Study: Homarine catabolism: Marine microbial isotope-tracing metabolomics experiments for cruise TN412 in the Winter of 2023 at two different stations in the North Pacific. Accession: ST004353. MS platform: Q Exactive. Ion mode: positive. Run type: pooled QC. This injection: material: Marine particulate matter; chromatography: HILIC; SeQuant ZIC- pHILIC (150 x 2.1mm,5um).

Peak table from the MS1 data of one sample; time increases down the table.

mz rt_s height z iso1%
97.040 98 2.9e4 - -
81.071 98 2.9e4 - -
180.159 99 2.5e5 1 12
298.201 99 8.2e4 - -
451.218 99 6.5e4 - -
113.060 99 6.2e4 - -
520.333 99 6.1e4 - -
130.086 99 4.4e4 - -
121.101 99 4.0e4 - -
171.149 99 2.3e5 - -
211.109 99 1.9e5 - -
291.272 99 1.5e5 - -
89.060 99 1.0e5 - -
340.197 99 7.9e4 - -
147.081 99 7.7e4 - -
256.167 99 6.7e4 - -
149.060 99 6.7e4 - -
140.011 99 6.5e4 - -
524.270 99 6.2e4 - -
300.217 99 5.5e4 - -
366.176 99 5.3e4 - -
358.244 99 4.9e4 - -
209.117 99 4.8e4 - -
298.186 99 4.7e4 - -
151.112 99 4.3e4 - -
316.189 99 4.0e4 - -
416.249 99 4.0e4 - -
181.122 99 3.8e4 - -
366.227 99 3.6e4 - -
211.133 99 3.5e4 - -
398.275 99 3.4e4 - -
352.248 99 3.4e4 - -
380.243 99 3.3e4 - -
332.186 99 3.1e4 - -
239.164 99 3.1e4 - -
96.056 99 3.0e4 - -
288.253 100 1.7e5 1 21
129.070 100 1.0e5 - -
281.138 100 7.8e4 - -
115.076 100 7.7e4 - -
368.228 100 7.0e4 - -
272.186 100 6.4e4 - -
424.218 100 5.8e4 - -
197.173 100 4.9e4 - -
169.122 100 4.7e4 - -
261.133 100 4.5e4 - -
195.138 100 4.1e4 - -
215.164 100 3.8e4 - -
142.123 100 3.5e4 - -
512.237 100 3.1e4 - -
171.117 101 6.5e4 - -
275.126 101 5.1e4 - -
83.086 101 3.4e4 - -
97.065 102 7.4e4 - -
107.086 102 6.5e4 - -
270.191 102 6.4e4 - -
123.117 102 6.0e4 - -
177.127 102 5.2e4 - -
253.165 102 4.7e4 - -
314.217 102 4.2e4 - -
452.249 102 3.2e4 - -
196.170 103 3.1e5 - -
246.243 103 2.0e5 1 17
112.087 103 1.7e5 - -
476.307 103 1.3e5 - -
133.086 103 1.3e5 - -
109.102 103 1.2e5 - -
119.086 103 8.5e4 - -
149.117 103 8.4e4 - -
155.107 103 8.0e4 - -
159.117 103 7.9e4 - -
253.144 103 7.2e4 - -
119.050 103 5.9e4 - -
135.081 103 5.7e4 - -
326.196 103 5.7e4 - -
123.081 103 5.4e4 - -
138.103 103 4.4e4 - -
478.229 103 4.4e4 - -
218.139 103 4.3e4 - -
209.154 103 3.8e4 - -
133.101 103 3.8e4 - -
189.127 103 3.3e4 - -
272.222 103 3.2e4 - -
165.091 103 3.1e4 - -
368.243 103 3.1e4 - -
87.045 103 2.9e4 - -
108.056 103 2.9e4 - -
432.281 104 2.1e5 1 20
216.196 104 9.4e4 - -
73.065 104 9.3e4 - -
183.102 104 8.2e4 - -
223.097 104 4.9e4 - -
122.097 104 4.5e4 - -
283.139 104 4.4e4 - -
436.217 104 2.9e4 - -
307.096 104 2.9e4 - -
372.223 105 8.6e4 - -
194.154 105 5.9e4 - -
312.181 105 5.4e4 - -
371.183 105 4.5e4 - -
